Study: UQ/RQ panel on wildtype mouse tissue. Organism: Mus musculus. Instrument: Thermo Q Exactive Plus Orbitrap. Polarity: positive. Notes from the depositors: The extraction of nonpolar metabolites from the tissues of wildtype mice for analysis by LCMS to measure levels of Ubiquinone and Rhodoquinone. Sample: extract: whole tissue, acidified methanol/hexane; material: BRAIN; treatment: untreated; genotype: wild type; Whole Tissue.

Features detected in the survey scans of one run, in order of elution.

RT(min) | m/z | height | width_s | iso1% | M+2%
10.96 | 718.525 | 5.2e4 | 2 | - | -
10.96 | 871.465 | 2.7e4 | 3 | - | -
10.97 | 804.448 | 1.2e5 | 3 | - | -
10.97 | 853.475 | 1.1e5 | 12 | - | -
10.97 | 826.474 | 2.7e4 | 1 | - | -
10.97 | 891.464 | 3.2e4 | 2 | - | -
10.97 | 876.576 | 5.9e4 | 4 | - | -
10.97 | 938.442 | 2.9e4 | 4 | - | -
10.97 | 911.537 | 2.6e4 | 2 | - | -
10.97 | 901.503 | 2.6e4 | 2 | - | -
10.97 | 854.465 | 8.0e4 | 10 | - | -
10.97 | 825.443 | 3.5e4 | 1 | - | -
10.97 | 899.466 | 3.3e4 | 10 | - | -
10.98 | 848.455 | 5.7e4 | 5 | - | -
10.98 | 845.436 | 4.4e4 | 7 | - | -
10.98 | 945.496 | 3.9e4 | 2 | - | -
10.98 | 829.554 | 3.3e4 | 1 | - | -
10.98 | 781.450 | 9.1e4 | 10 | - | -
10.98 | 803.472 | 3.4e4 | 2 | - | -
10.98 | 873.466 | 3.2e4 | 2 | - | -
10.98 | 665.460 | 2.6e4 | 11 | - | -
10.98 | 847.465 | 5.7e4 | 10 | - | -
10.98 | 868.453 | 3.2e4 | 5 | - | -
10.98 | 843.425 | 6.5e4 | 12 | - | -
10.98 | 800.522 | 4.5e4 | 4 | - | -
10.98 | 910.514 | 2.9e4 | 4 | - | -
10.98 | 889.545 | 2.8e4 | 6 | - | -
10.99 | 856.475 | 5.4e4 | 7 | - | -
10.99 | 867.423 | 4.0e4 | 1 | - | -
10.99 | 818.562 | 3.6e4 | 5 | - | -
10.99 | 942.464 | 3.4e4 | 5 | - | -
10.99 | 820.602 | 4.0e4 | 1 | - | -
10.99 | 866.486 | 3.1e4 | 1 | - | -
10.99 | 827.465 | 3.0e4 | 1 | - | -
11.00 | 824.442 | 5.8e4 | 5 | - | -
11.00 | 851.455 | 4.1e4 | 2 | - | -
11.00 | 830.582 | 3.7e4 | 3 | - | -
11.00 | 867.448 | 2.8e4 | 4 | - | -
11.00 | 708.519 | 3.1e4 | 7 | - | -
11.00 | 852.470 | 4.2e4 | 1 | - | -
11.00 | 784.024 | 3.5e4 | 7 | - | -
11.00 | 898.483 | 2.8e4 | 2 | - | -
11.00 | 891.462 | 3.3e4 | 3 | - | -
11.00 | 826.479 | 2.7e4 | 1 | - | -
11.00 | 932.491 | 2.6e4 | 4 | - | -
11.01 | 907.516 | 2.6e4 | 2 | - | -
11.01 | 803.473 | 3.0e4 | 1 | - | -
11.01 | 931.491 | 3.4e4 | 13 | - | -
11.01 | 844.440 | 3.4e4 | 3 | - | -
11.01 | 897.481 | 3.1e4 | 8 | - | -
11.02 | 829.539 | 4.0e4 | 3 | - | -
11.02 | 943.468 | 3.8e4 | 2 | - | -
11.02 | 822.438 | 3.9e4 | 2 | - | -
11.02 | 819.549 | 3.0e4 | 2 | - | -
11.02 | 827.470 | 2.8e4 | 3 | - | -
11.02 | 866.488 | 2.7e4 | 1 | - | -
11.03 | 909.541 | 4.7e4 | 7 | - | -
11.03 | 783.032 | 3.3e4 | 26 | - | -
11.03 | 870.461 | 3.0e4 | 2 | 86 | 93
11.03 | 869.463 | 3.0e4 | 1 | - | -
11.03 | 822.456 | 2.7e4 | 1 | - | -
11.03 | 790.038 | 2.5e4 | 4 | - | -
11.03 | 851.463 | 3.6e4 | 1 | - | -
11.04 | 852.478 | 4.1e4 | 4 | - | -
11.04 | 910.537 | 3.1e4 | 3 | 85 | -
11.04 | 708.513 | 2.5e4 | 1 | - | -
11.04 | 846.456 | 3.9e4 | 2 | - | -
11.04 | 842.588 | 4.1e4 | 3 | - | -
11.04 | 869.437 | 3.9e4 | 2 | - | -
11.04 | 775.013 | 3.1e4 | 3 | 61 | 46
11.04 | 829.556 | 2.8e4 | 1 | - | -
11.05 | 855.456 | 3.6e4 | 2 | - | -
11.05 | 857.505 | 2.7e4 | 4 | - | -
11.05 | 760.213 | 3.4e4 | 2 | - | -
11.05 | 750.317 | 3.5e4 | 6 | - | -
11.06 | 845.456 | 2.7e4 | 2 | - | -
11.06 | 760.293 | 5.1e4 | 1 | - | -
11.06 | 820.598 | 5.0e4 | 4 | - | -
11.06 | 822.463 | 3.2e4 | 1 | - | -
11.06 | 828.567 | 6.8e4 | 1 | - | -
11.06 | 804.443 | 4.0e4 | 1 | - | -
11.06 | 848.449 | 3.9e4 | 3 | - | -
11.06 | 907.520 | 2.8e4 | 1 | - | -
11.06 | 803.574 | 2.7e4 | 2 | - | -
11.06 | 872.470 | 2.7e4 | 1 | - | -
11.07 | 820.572 | 4.5e4 | 1 | - | -
11.07 | 795.551 | 3.4e4 | 7 | - | -
11.07 | 720.561 | 5.0e4 | 15 | - | -
11.07 | 708.518 | 2.5e4 | 2 | - | -
11.07 | 846.466 | 4.1e4 | 2 | - | -
11.07 | 942.476 | 2.8e4 | 24 | - | -
11.07 | 781.468 | 2.7e4 | 2 | - | -
11.08 | 865.519 | 2.6e4 | 1 | - | -
11.08 | 903.568 | 4.1e4 | 25 | - | -
11.08 | 889.558 | 2.9e4 | 9 | - | -
11.08 | 770.023 | 2.7e4 | 7 | - | -
11.08 | 828.542 | 6.6e4 | 3 | - | -
11.08 | 705.574 | 4.8e4 | 2 | - | -
11.08 | 842.585 | 4.3e4 | 2 | - | -
11.08 | 824.463 | 3.6e4 | 8 | - | -
